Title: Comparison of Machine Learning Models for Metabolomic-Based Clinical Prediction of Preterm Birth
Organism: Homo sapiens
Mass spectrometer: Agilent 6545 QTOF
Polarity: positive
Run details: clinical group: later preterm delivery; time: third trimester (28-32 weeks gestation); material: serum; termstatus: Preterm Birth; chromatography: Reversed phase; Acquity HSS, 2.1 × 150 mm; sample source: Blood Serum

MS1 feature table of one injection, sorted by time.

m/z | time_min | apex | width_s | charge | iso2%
567.887 | 10.75 | 5.2e2 | 13 | - | -
397.197 | 10.75 | 4.9e2 | 5 | - | -
327.249 | 10.75 | 9.2e2 | 11 | - | -
145.955 | 10.76 | 3.6e2 | 20 | - | -
883.594 | 10.77 | 4.2e2 | 11 | - | -
665.424 | 10.77 | 5.0e2 | 14 | 2 | -
454.295 | 10.78 | 4.3e2 | 8 | - | -
450.814 | 10.78 | 6.4e2 | 13 | - | -
421.254 | 10.79 | 3.6e2 | 2 | - | -
335.124 | 10.79 | 1.3e3 | 4 | - | -
548.352 | 10.81 | 1.8e3 | 11 | 2 | -
367.186 | 10.81 | 1.2e3 | 5 | - | -
101.071 | 10.81 | 3.8e2 | 11 | - | -
567.348 | 10.82 | 4.8e2 | 5 | - | -
114.956 | 10.83 | 3.7e2 | 10 | - | -
545.874 | 10.83 | 5.8e2 | 12 | 2 | -
124.964 | 10.84 | 7.8e2 | 165 | - | -
438.788 | 10.85 | 5.8e2 | 9 | - | -
438.286 | 10.87 | 1.0e3 | 9 | - | -
428.801 | 10.88 | 5.2e2 | 12 | - | -
311.197 | 10.88 | 4.9e2 | 5 | - | -
549.355 | 10.88 | 4.4e2 | 11 | - | -
402.263 | 10.89 | 4.6e2 | 4 | - | -
431.279 | 10.89 | 1.7e3 | 12 | 2 | -
649.448 | 10.89 | 9.0e2 | 10 | 1 | -
853.583 | 10.90 | 3.9e2 | 9 | - | -
140.068 | 10.90 | 4.5e2 | 37 | - | -
314.304 | 10.91 | 9.1e2 | 4 | - | -
269.246 | 10.91 | 5.6e2 | 4 | - | -
460.269 | 10.91 | 3.7e2 | 4 | - | -
239.131 | 10.91 | 3.5e2 | 2 | - | -
643.412 | 10.91 | 5.5e2 | 13 | - | -
839.567 | 10.91 | 4.9e2 | 12 | 1 | -
339.157 | 10.92 | 1.1e3 | 4 | - | -
495.291 | 10.92 | 8.6e2 | 4 | - | -
341.153 | 10.92 | 4.6e2 | 4 | - | -
527.342 | 10.92 | 3.9e2 | 12 | - | -
349.176 | 10.92 | 3.9e2 | 4 | - | -
64.016 | 10.93 | 3.5e2 | 7 | - | -
324.216 | 10.94 | 2.3e3 | 4 | 1 | -
279.158 | 10.94 | 2.2e3 | 5 | 1 | -
524.362 | 10.94 | 4.1e2 | 10 | - | -
579.291 | 10.95 | 1.4e3 | 4 | 1 | -
526.339 | 10.95 | 1.8e3 | 13 | 2 | -
643.913 | 10.95 | 4.5e2 | 12 | - | -
621.900 | 10.96 | 5.3e2 | 14 | - | -
70.991 | 10.96 | 1.4e3 | 118 | - | -
411.092 | 10.96 | 8.2e2 | 4 | 1 | -
523.861 | 10.98 | 6.5e2 | 12 | - | -
621.399 | 10.98 | 7.1e2 | 13 | - | -
354.262 | 11.00 | 8.7e2 | 4 | - | -
253.143 | 11.02 | 5.2e2 | 3 | - | -
409.767 | 11.04 | 4.9e2 | 10 | - | -
409.265 | 11.05 | 9.2e2 | 12 | - | -
795.542 | 11.05 | 6.1e2 | 11 | - | -
488.809 | 11.06 | 5.0e2 | 6 | - | -
501.848 | 11.06 | 6.3e2 | 12 | - | -
504.325 | 11.08 | 1.7e3 | 12 | 2 | -
327.228 | 11.09 | 2.3e3 | 4 | 1 | -
605.421 | 11.09 | 4.2e2 | 7 | - | -
599.386 | 11.10 | 8.6e2 | 13 | 2 | -
327.248 | 11.11 | 5.7e2 | 9 | - | -
112.018 | 11.12 | 3.6e2 | 9 | - | -
186.583 | 11.13 | 5.3e2 | 3 | - | -
160.949 | 11.14 | 3.6e2 | 4 | - | -
479.834 | 11.18 | 4.6e2 | 12 | - | -
751.516 | 11.20 | 5.5e2 | 11 | - | -
361.176 | 11.20 | 2.2e3 | 6 | 1 | -
297.239 | 11.20 | 3.5e2 | 10 | - | -
482.313 | 11.21 | 1.5e3 | 13 | 2 | -
412.319 | 11.21 | 3.7e2 | 40 | - | -
380.190 | 11.22 | 4.0e2 | 4 | - | -
61.007 | 11.22 | 4.0e2 | 1 | - | -
577.372 | 11.22 | 8.9e2 | 12 | - | -
577.874 | 11.24 | 5.9e2 | 13 | - | -
574.894 | 11.25 | 3.8e2 | 10 | - | -
313.213 | 11.26 | 4.2e2 | 6 | - | -
85.941 | 11.27 | 3.7e2 | 19 | - | -
349.176 | 11.27 | 1.9e3 | 4 | 1 | -
78.999 | 11.27 | 3.8e2 | 12 | - | -
307.186 | 11.28 | 3.5e2 | 4 | - | -
173.131 | 11.30 | 4.2e2 | 2 | - | -
457.821 | 11.30 | 3.6e2 | 9 | - | -
385.168 | 11.31 | 7.5e2 | 4 | - | -
460.268 | 11.31 | 4.4e2 | 14 | - | -
439.187 | 11.31 | 1.5e3 | 4 | 1 | 33
167.595 | 11.31 | 3.6e2 | 2 | - | -
211.112 | 11.32 | 8.0e2 | 4 | - | -
190.599 | 11.32 | 5.2e2 | 3 | - | -
460.299 | 11.33 | 1.1e3 | 10 | 2 | -
384.251 | 11.34 | 4.4e2 | 8 | - | -
361.176 | 11.35 | 2.1e3 | 8 | - | -
467.307 | 11.35 | 1.1e3 | 9 | 2 | -
509.307 | 11.35 | 3.5e2 | 3 | - | -
552.882 | 11.36 | 4.0e2 | 11 | - | -
201.976 | 11.37 | 1.3e3 | 89 | - | -
391.186 | 11.37 | 9.9e2 | 5 | - | -
555.359 | 11.37 | 9.7e2 | 11 | 2 | -
321.239 | 11.37 | 3.8e2 | 5 | - | -
126.964 | 11.38 | 3.8e2 | 15 | - | -
650.420 | 11.38 | 3.6e2 | 8 | - | -
707.489 | 11.40 | 4.3e2 | 8 | - | -
90.976 | 11.40 | 3.7e2 | 10 | - | -
362.179 | 11.42 | 4.1e2 | 8 | - | -
78.999 | 11.43 | 3.5e2 | 6 | - | -
313.213 | 11.44 | 6.4e2 | 6 | - | -
92.503 | 11.45 | 6.0e2 | 186 | - | -
101.071 | 11.45 | 4.8e2 | 32 | - | -
327.228 | 11.46 | 2.3e3 | 4 | 1 | -
350.303 | 11.46 | 6.0e2 | 4 | - | -
479.260 | 11.46 | 4.4e2 | 3 | - | -
305.245 | 11.46 | 3.7e2 | 3 | - | -
100.076 | 11.46 | 3.6e2 | 9 | - | -
723.426 | 11.47 | 5.5e2 | 2 | - | -
140.995 | 11.47 | 4.2e2 | 52 | - | -
223.988 | 11.47 | 5.5e2 | 116 | - | -
605.421 | 11.47 | 4.1e2 | 5 | - | -
561.395 | 11.48 | 5.3e2 | 6 | - | -
533.347 | 11.48 | 7.1e2 | 14 | - | -
321.238 | 11.49 | 6.2e2 | 4 | - | -
203.971 | 11.49 | 5.3e2 | 89 | - | -
325.212 | 11.50 | 9.2e2 | 4 | - | -
303.230 | 11.50 | 5.0e2 | 5 | - | -
138.980 | 11.51 | 3.5e2 | 11 | - | -
517.370 | 11.51 | 4.9e2 | 6 | - | -
533.848 | 11.51 | 4.1e2 | 12 | - | -
126.966 | 11.52 | 4.3e2 | 11 | - | -
473.343 | 11.53 | 4.8e2 | 6 | - | -
348.288 | 11.53 | 3.5e2 | 3 | - | -
438.287 | 11.53 | 5.7e2 | 8 | - | -
233.189 | 11.54 | 5.6e2 | 3 | - | -
182.961 | 11.55 | 4.8e2 | 88 | - | -
429.317 | 11.56 | 4.2e2 | 5 | - | -
606.394 | 11.59 | 4.3e2 | 11 | - | -
297.239 | 11.59 | 3.9e2 | 6 | - | -
512.502 | 11.61 | 1.8e3 | 6 | 1 | -
511.835 | 11.61 | 4.1e2 | 11 | - | -
92.006 | 11.63 | 4.6e2 | 24 | - | -
101.071 | 11.64 | 4.8e2 | 50 | - | -
511.333 | 11.64 | 6.5e2 | 12 | - | -
425.213 | 11.66 | 7.3e2 | 4 | - | -
243.940 | 11.66 | 3.7e2 | 4 | - | -
311.218 | 11.70 | 3.8e2 | 4 | - | -
376.317 | 11.70 | 5.9e2 | 5 | - | -
84.959 | 11.73 | 3.7e2 | 5 | - | -
584.380 | 11.74 | 3.5e2 | 9 | - | -
298.243 | 11.75 | 3.7e2 | 3 | - | -
341.265 | 11.76 | 7.2e2 | 4 | - | -
297.239 | 11.77 | 2.0e3 | 4 | - | -
160.948 | 11.77 | 3.7e2 | 9 | - | -
332.279 | 11.78 | 8.1e2 | 5 | - | -
111.117 | 11.78 | 8.2e2 | 3 | - | -
199.170 | 11.79 | 8.6e2 | 3 | - | -
489.321 | 11.79 | 5.2e2 | 14 | - | -
269.208 | 11.80 | 3.9e2 | 20 | - | -
105.953 | 11.80 | 9.4e2 | 82 | - | -
496.328 | 11.80 | 8.6e2 | 10 | - | -
359.150 | 11.83 | 5.7e2 | 3 | - | -
303.230 | 11.83 | 4.5e2 | 2 | - | -
496.830 | 11.84 | 5.1e2 | 10 | - | -
305.245 | 11.85 | 5.0e2 | 6 | - | -
118.122 | 11.85 | 9.3e2 | 193 | - | -
103.955 | 11.88 | 2.3e3 | 96 | - | -
562.367 | 11.90 | 4.0e2 | 11 | - | -
335.150 | 11.91 | 1.1e3 | 3 | - | -
337.146 | 11.91 | 5.2e2 | 3 | - | -
92.006 | 11.91 | 3.7e2 | 9 | - | -
473.285 | 11.93 | 3.6e2 | 2 | - | -
466.533 | 11.94 | 1.6e3 | 6 | 1 | -
311.254 | 11.99 | 2.2e3 | 7 | 1 | -
355.281 | 12.00 | 9.5e2 | 8 | - | -
350.304 | 12.01 | 5.4e2 | 6 | - | -
492.549 | 12.02 | 3.7e2 | 13 | - | -
489.353 | 12.02 | 8.2e2 | 3 | - | -
509.380 | 12.02 | 4.4e2 | 2 | - | -
460.362 | 12.03 | 1.4e3 | 3 | 1 | -
226.951 | 12.03 | 1.1e3 | 5 | - | -
327.228 | 12.03 | 9.6e2 | 5 | - | -
305.246 | 12.03 | 4.0e2 | 6 | - | -
459.268 | 12.04 | 1.1e3 | 2 | - | -
90.976 | 12.04 | 7.0e2 | 4 | - | -
140.068 | 12.05 | 8.2e2 | 4 | - | -
326.162 | 12.05 | 7.5e2 | 4 | - | -
243.941 | 12.05 | 4.1e2 | 15 | - | -
182.961 | 12.05 | 3.6e2 | 7 | - | -
575.410 | 12.05 | 3.7e2 | 3 | - | -
485.111 | 12.06 | 9.8e2 | 3 | 1 | -
508.186 | 12.06 | 4.4e2 | 3 | - | -
480.548 | 12.09 | 4.3e2 | 7 | - | -
531.382 | 12.09 | 3.8e2 | 5 | - | -
487.358 | 12.12 | 4.1e2 | 5 | - | -
145.985 | 12.12 | 4.1e2 | 58 | - | -
443.333 | 12.13 | 3.8e2 | 5 | - | -
124.087 | 12.14 | 1.3e3 | 88 | - | -
92.006 | 12.16 | 3.6e2 | 14 | - | -
123.092 | 12.17 | 1.3e3 | 261 | - | -
460.268 | 12.19 | 1.3e3 | 18 | - | -
536.574 | 12.19 | 4.4e2 | 13 | - | -
329.246 | 12.20 | 1.7e3 | 3 | - | -
453.153 | 12.20 | 3.8e2 | 3 | - | -
373.210 | 12.20 | 1.3e3 | 4 | - | -
441.202 | 12.20 | 9.3e2 | 4 | - | -
496.571 | 12.21 | 4.7e2 | 7 | - | -
356.351 | 12.21 | 4.3e2 | 3 | - | -
461.271 | 12.21 | 4.0e2 | 8 | - | -
314.268 | 12.23 | 1.1e3 | 3 | - | -
313.146 | 12.25 | 3.7e2 | 3 | - | -
311.150 | 12.25 | 1.1e3 | 4 | - | -
117.959 | 12.25 | 3.7e2 | 9 | - | -
111.020 | 12.26 | 7.2e2 | 39 | - | -
525.349 | 12.27 | 6.4e2 | 10 | - | -
525.851 | 12.30 | 3.9e2 | 7 | - | -
269.208 | 12.30 | 3.7e2 | 11 | - | -
521.583 | 12.31 | 3.9e2 | 11 | - | -
520.579 | 12.33 | 1.0e3 | 10 | - | -
84.945 | 12.33 | 3.7e2 | 14 | - | -
349.210 | 12.36 | 1.2e3 | 3 | 1 | -
508.580 | 12.36 | 1.1e3 | 8 | - | -
687.387 | 12.36 | 5.5e2 | 2 | - | -
417.197 | 12.36 | 5.1e2 | 3 | - | -
365.160 | 12.36 | 7.2e2 | 4 | - | -
540.533 | 12.36 | 3.6e2 | 5 | - | -
429.153 | 12.37 | 1.2e3 | 4 | - | -
431.149 | 12.37 | 3.6e2 | 3 | - | -
509.583 | 12.37 | 4.1e2 | 7 | - | -
489.353 | 12.38 | 3.5e2 | 4 | - | -
461.271 | 12.38 | 3.6e2 | 9 | - | -
115.964 | 12.39 | 7.7e2 | 21 | - | -
383.199 | 12.39 | 3.7e2 | 4 | - | -
535.395 | 12.39 | 3.8e2 | 5 | - | -
99.969 | 12.41 | 1.5e3 | 15 | - | -
381.203 | 12.41 | 7.1e2 | 5 | - | -
85.941 | 12.41 | 6.2e2 | 20 | - | -
140.995 | 12.41 | 1.1e3 | 15 | - | -
126.967 | 12.41 | 8.3e2 | 15 | - | -
142.991 | 12.41 | 5.7e2 | 15 | - | -
100.956 | 12.42 | 1.3e3 | 16 | - | -
139.987 | 12.42 | 1.0e3 | 17 | - | -
576.330 | 12.42 | 6.0e2 | 5 | - | -
114.956 | 12.42 | 7.1e2 | 16 | - | -
101.964 | 12.42 | 5.8e2 | 16 | - | -
282.278 | 12.42 | 5.7e2 | 5 | - | -
145.955 | 12.43 | 1.3e3 | 14 | - | -
245.879 | 12.44 | 4.7e2 | 12 | - | -
117.960 | 12.44 | 4.6e2 | 6 | - | -
438.319 | 12.45 | 5.2e2 | 2 | - | -
141.983 | 12.45 | 4.6e2 | 15 | - | -
407.149 | 12.47 | 5.1e2 | 5 | - | -
405.153 | 12.47 | 1.4e3 | 6 | - | -
568.564 | 12.47 | 7.5e2 | 9 | 1 | -
376.317 | 12.47 | 3.8e2 | 1 | - | -
727.273 | 12.48 | 1.0e3 | 2 | 1 | -
473.139 | 12.48 | 4.7e2 | 3 | - | -
525.316 | 12.48 | 4.3e2 | 3 | - | -
463.338 | 12.48 | 9.6e2 | 5 | 1 | -
90.976 | 12.48 | 9.2e2 | 4 | - | -
485.320 | 12.48 | 4.0e2 | 3 | - | -
140.068 | 12.49 | 1.3e3 | 4 | - | -
557.378 | 12.49 | 8.7e2 | 3 | - | -
281.247 | 12.49 | 6.8e2 | 4 | - | -
707.375 | 12.49 | 5.4e2 | 3 | - | -
325.210 | 12.49 | 4.7e2 | 3 | - | -
513.353 | 12.49 | 4.1e2 | 3 | - | -
579.359 | 12.49 | 3.5e2 | 1 | - | -
489.353 | 12.49 | 8.1e2 | 5 | - | -
341.159 | 12.49 | 7.6e2 | 6 | - | -
353.265 | 12.49 | 5.8e2 | 3 | - | -
303.153 | 12.49 | 5.6e2 | 6 | - | -
559.394 | 12.49 | 5.1e2 | 5 | - | -
561.410 | 12.49 | 4.6e2 | 4 | - | -
393.197 | 12.49 | 4.3e2 | 3 | - | -
531.362 | 12.50 | 5.6e2 | 3 | - | -
509.380 | 12.51 | 1.5e3 | 3 | 1 | -
274.272 | 12.52 | 3.8e2 | 14 | - | -
381.203 | 12.53 | 7.9e2 | 4 | - | -
453.346 | 12.54 | 4.4e2 | 3 | - | -
487.337 | 12.54 | 6.4e2 | 6 | - | -
91.008 | 12.56 | 4.4e2 | 5 | - | -
142.991 | 12.59 | 3.8e2 | 12 | - | -
548.611 | 12.60 | 8.7e2 | 12 | 1 | -
284.910 | 12.60 | 7.4e2 | 24 | - | -
412.319 | 12.60 | 5.2e2 | 208 | - | -
90.976 | 12.61 | 3.7e2 | 3 | - | -
535.396 | 12.62 | 5.2e2 | 4 | - | -
141.983 | 12.63 | 4.1e2 | 9 | - | -
350.211 | 12.63 | 7.7e2 | 4 | - | -
243.884 | 12.64 | 1.2e3 | 25 | - | -
376.317 | 12.64 | 7.0e2 | 6 | - | -
70.991 | 12.64 | 3.5e2 | 2 | - | -
245.880 | 12.65 | 5.5e2 | 13 | - | -
405.307 | 12.67 | 8.8e2 | 4 | - | -
536.611 | 12.71 | 9.2e2 | 14 | - | -
307.262 | 12.73 | 3.9e2 | 2 | - | -
537.614 | 12.73 | 3.8e2 | 11 | - | -
461.271 | 12.74 | 3.6e2 | 6 | - | -
90.976 | 12.75 | 4.3e2 | 10 | - | -
554.872 | 12.75 | 4.0e2 | 3 | - | -
554.369 | 12.78 | 3.9e2 | 10 | - | -
145.984 | 12.79 | 4.1e2 | 3 | - | -
388.210 | 12.88 | 4.3e2 | 15 | - | -
469.387 | 12.88 | 1.2e3 | 4 | 1 | -
514.445 | 12.89 | 6.7e2 | 6 | - | -
115.964 | 12.89 | 3.7e2 | 4 | - | -
521.418 | 12.90 | 6.9e2 | 6 | - | -
430.912 | 12.91 | 4.8e2 | 122 | - | -
559.129 | 12.93 | 3.8e2 | 3 | - | -
582.204 | 12.94 | 5.5e2 | 2 | - | -
584.486 | 12.94 | 7.7e2 | 2 | - | -
513.351 | 12.96 | 2.0e3 | 3 | 1 | -
437.191 | 12.96 | 1.2e3 | 6 | - | -
605.374 | 12.96 | 4.9e2 | 3 | - | -
535.334 | 12.96 | 4.3e2 | 4 | - | -
537.411 | 12.96 | 1.3e3 | 3 | 1 | -
559.393 | 12.96 | 8.7e2 | 3 | - | -
511.335 | 12.96 | 5.7e2 | 3 | - | -
543.399 | 12.96 | 4.3e2 | 4 | - | -
401.135 | 12.96 | 4.1e2 | 2 | - | -
447.902 | 12.96 | 3.7e2 | 11 | - | -
586.503 | 12.97 | 1.3e3 | 4 | 1 | -
489.353 | 12.97 | 9.7e2 | 4 | 1 | -
537.351 | 12.97 | 5.8e2 | 3 | - | -
541.384 | 12.97 | 5.0e2 | 5 | - | -
675.376 | 12.97 | 4.4e2 | 3 | - | -
441.296 | 12.97 | 4.0e2 | 6 | - | -
158.964 | 12.97 | 2.3e3 | 5 | - | -
493.325 | 12.97 | 5.4e2 | 4 | - | -
517.128 | 12.97 | 4.6e2 | 3 | - | -
659.376 | 12.97 | 4.6e2 | 3 | - | -
539.367 | 12.97 | 4.1e2 | 4 | - | -
301.211 | 12.97 | 3.9e2 | 1 | - | -
90.976 | 12.98 | 2.2e3 | 4 | - | -
515.369 | 12.98 | 1.2e3 | 4 | 1 | -
449.140 | 12.98 | 6.9e2 | 4 | - | -
140.068 | 12.99 | 1.4e3 | 5 | - | -
517.384 | 12.99 | 3.7e2 | 3 | - | -
175.954 | 12.99 | 3.5e2 | 6 | - | -
107.966 | 13.00 | 1.3e3 | 116 | - | -
354.192 | 13.01 | 4.1e2 | 6 | - | -
397.214 | 13.01 | 1.2e3 | 8 | 1 | -
243.941 | 13.03 | 1.6e3 | 31 | - | -
396.222 | 13.04 | 7.4e2 | 8 | - | -
294.938 | 13.04 | 6.5e2 | 32 | - | -
379.915 | 13.04 | 4.9e2 | 43 | - | -
429.403 | 13.05 | 5.8e2 | 4 | - | -
186.980 | 13.06 | 1.3e3 | 5 | - | -
284.909 | 13.07 | 3.8e2 | 4 | - | -
100.956 | 13.07 | 5.9e2 | 5 | - | -
243.884 | 13.07 | 5.1e2 | 4 | - | -
115.964 | 13.07 | 3.8e2 | 2 | - | -
461.271 | 13.07 | 3.8e2 | 5 | - | -
388.210 | 13.08 | 4.3e2 | 7 | - | -
126.967 | 13.08 | 3.9e2 | 3 | - | -
514.444 | 13.09 | 6.4e2 | 10 | - | -
311.928 | 13.10 | 4.4e2 | 25 | - | -
407.331 | 13.10 | 6.0e2 | 8 | - | -
617.473 | 13.11 | 4.3e2 | 3 | - | -
260.931 | 13.11 | 3.5e2 | 14 | - | -
615.457 | 13.11 | 4.2e2 | 2 | - | -
489.353 | 13.11 | 3.8e2 | 2 | - | -
513.351 | 13.12 | 1.2e3 | 3 | 1 | -
535.395 | 13.12 | 8.9e2 | 3 | 1 | -
557.378 | 13.12 | 3.7e2 | 2 | - | -
535.332 | 13.12 | 3.6e2 | 3 | - | -
140.068 | 13.12 | 9.8e2 | 4 | - | -
589.442 | 13.12 | 4.1e2 | 2 | - | -
339.182 | 13.13 | 1.2e3 | 7 | - | -
607.390 | 13.13 | 8.7e2 | 3 | - | -
586.502 | 13.14 | 9.4e2 | 5 | 1 | -
407.169 | 13.14 | 5.9e2 | 5 | - | -
341.177 | 13.15 | 4.3e2 | 6 | - | -
460.268 | 13.19 | 1.2e3 | 15 | 1 | -
111.020 | 13.22 | 5.2e2 | 8 | - | -
310.309 | 13.33 | 3.8e2 | 4 | - | -
447.902 | 13.33 | 3.6e2 | 16 | - | -
409.234 | 13.47 | 4.8e2 | 3 | - | -
337.103 | 13.48 | 4.9e2 | 68 | - | -
617.472 | 13.77 | 3.7e2 | 3 | - | -
365.135 | 13.81 | 1.3e3 | 109 | - | -
113.947 | 13.83 | 3.7e2 | 10 | - | -
125.972 | 13.87 | 3.6e2 | 10 | - | -
103.955 | 13.92 | 2.2e3 | 95 | - | -
105.953 | 13.94 | 9.8e2 | 92 | - | -
494.564 | 13.95 | 7.5e2 | 72 | - | -
633.149 | 13.97 | 3.5e2 | 3 | - | -
244.884 | 14.01 | 3.8e2 | 31 | - | -
617.473 | 14.06 | 9.2e2 | 6 | - | -
388.210 | 14.06 | 5.7e2 | 10 | - | -
90.976 | 14.06 | 4.0e2 | 35 | - | -
519.400 | 14.08 | 1.3e3 | 3 | 1 | -
382.224 | 14.08 | 7.7e2 | 4 | - | -
640.549 | 14.08 | 3.9e2 | 3 | - | -
618.477 | 14.08 | 3.5e2 | 3 | - | -
542.476 | 14.08 | 9.3e2 | 3 | 1 | -
341.197 | 14.08 | 5.4e2 | 4 | - | -
461.271 | 14.09 | 4.0e2 | 7 | - | -
450.210 | 14.10 | 3.9e2 | 4 | - | -
70.991 | 14.13 | 4.6e2 | 3 | - | -
122.096 | 14.15 | 5.6e2 | 106 | - | -
418.328 | 14.20 | 4.5e2 | 4 | - | -
441.404 | 14.21 | 4.8e2 | 5 | - | -
